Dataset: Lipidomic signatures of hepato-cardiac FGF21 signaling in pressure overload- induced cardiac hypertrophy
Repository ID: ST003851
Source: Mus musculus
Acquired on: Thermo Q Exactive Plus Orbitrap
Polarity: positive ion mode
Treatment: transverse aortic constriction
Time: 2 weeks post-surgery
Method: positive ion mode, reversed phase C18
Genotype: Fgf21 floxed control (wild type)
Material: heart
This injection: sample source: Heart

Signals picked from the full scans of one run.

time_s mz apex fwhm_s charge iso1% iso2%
491 660.5564 7.5e4 10 - - -
492 164.1431 4.3e5 63 - - -
492 935.6842 1.0e5 8 1 63 -
492 404.2635 1.0e5 24 - - -
492 167.1176 1.0e5 61 - - -
492 346.2216 9.4e4 21 - - -
492 656.5244 8.7e4 8 - - -
492 258.2785 8.6e4 30 - - -
493 184.0731 8.6e5 5 - - -
493 830.6383 4.3e5 7 1 45 -
493 655.5661 2.2e5 9 1 53 -
493 239.1483 2.0e5 61 - - -
493 816.6198 1.8e5 28 - - -
493 921.6686 1.7e5 9 1 57 -
493 826.5742 1.3e5 6 - - -
493 152.1067 1.3e5 32 - - -
493 879.6209 8.8e4 8 1 73 -
493 915.5954 7.0e4 5 - - -
494 852.6573 3.0e5 8 1 49 -
494 932.6218 1.6e5 8 1 60 -
494 362.3682 1.2e5 51 - - -
494 757.5572 7.9e4 7 - - -
495 172.1886 1.4e5 29 - - -
495 1194.8171 1.2e5 7 1 84 -
495 832.5638 1.2e5 11 - - -
495 867.6577 1.0e5 12 - - -
495 889.5785 8.6e4 5 - - -
495 394.3519 7.4e4 30 - - -
495 180.1016 6.9e4 53 - - -
496 629.5504 4.2e5 9 - - -
496 779.6140 4.2e5 7 - - -
496 390.3100 3.0e5 5 2 62 -
496 780.5519 2.9e5 18 - - -
496 346.3095 1.4e5 65 - - -
496 893.6360 1.1e5 8 - - -
496 713.8326 1.1e5 6 - - -
496 798.5397 9.9e4 4 - - -
496 536.1266 8.5e4 5 - - -
497 800.5586 1.5e6 8 1 49 -
497 892.6536 9.3e5 12 - - -
497 872.5547 2.6e5 5 - - -
497 584.2978 2.5e5 14 - - -
497 851.5880 2.4e5 8 - - -
497 1490.0539 2.3e5 4 1 58 -
497 906.6047 2.1e5 5 1 47 -
497 566.2873 1.6e5 12 - - -
497 515.5375 8.1e4 29 - - -
498 806.6064 1.3e6 9 - - -
498 674.5116 3.0e5 9 - - -
500 208.7706 7.5e5 6 - - -
500 583.5075 4.0e5 13 - - -
500 484.2812 2.4e5 7 - - -
500 704.5227 2.2e5 8 - - -
503 833.6042 8.9e5 12 - - -
503 209.0242 5.3e5 9 - - -
503 502.2914 4.1e5 9 - - -
505 833.8033 8.4e5 10 - - -
505 834.3176 6.6e5 13 - - -
505 226.1195 3.2e5 18 - - -
505 767.5789 3.0e5 18 - - -
505 208.5223 3.0e5 13 - - -
506 834.8804 3.7e5 11 - - -
507 893.6555 4.9e5 17 - - -
507 836.3891 4.7e5 16 - - -
507 814.5620 4.0e5 17 - - -
507 197.7235 1.8e5 5 - - -
507 186.0770 1.4e5 13 - - -
509 808.5864 1.0e6 17 1 55 -
509 208.7706 9.4e5 10 - - -
509 795.5631 6.1e5 9 - - -
509 704.5578 4.0e5 7 - - -
509 1474.0584 3.0e5 6 - - -
509 368.4238 2.6e5 7 - - -
510 696.5774 2.7e5 12 - - -
511 574.9172 5.3e5 9 2 64 -
511 1458.0859 4.2e5 12 1 94 -
511 830.5727 4.2e5 13 - - -
511 609.5233 4.0e5 11 1 44 -
511 858.5864 3.9e5 15 - - -
511 1488.0973 3.6e5 8 - - -
511 195.5444 3.5e5 12 - - -
511 334.3368 3.0e5 44 - - -
511 274.2732 2.2e5 19 - - -
511 747.5714 2.0e5 16 - - -
512 195.5465 7.6e5 11 - - -
512 1465.1651 5.4e5 11 1 83 -
512 819.6121 5.2e5 13 - - -
512 195.6601 3.7e5 9 - - -
512 838.5538 3.1e5 7 - - -
512 195.6844 2.9e5 9 - - -
512 195.6581 2.0e5 9 - - -
514 791.7774 5.1e5 11 - - -
514 790.7731 4.8e5 12 - - -
514 789.7645 4.2e5 9 - - -
514 1478.1490 3.8e5 11 1 123 -
514 164.1430 3.5e5 31 - - -
514 183.7663 2.8e5 8 - - -
514 1482.0860 1.9e5 12 - - -
514 389.3962 1.7e5 9 - - -
514 733.9137 1.7e5 8 - - -
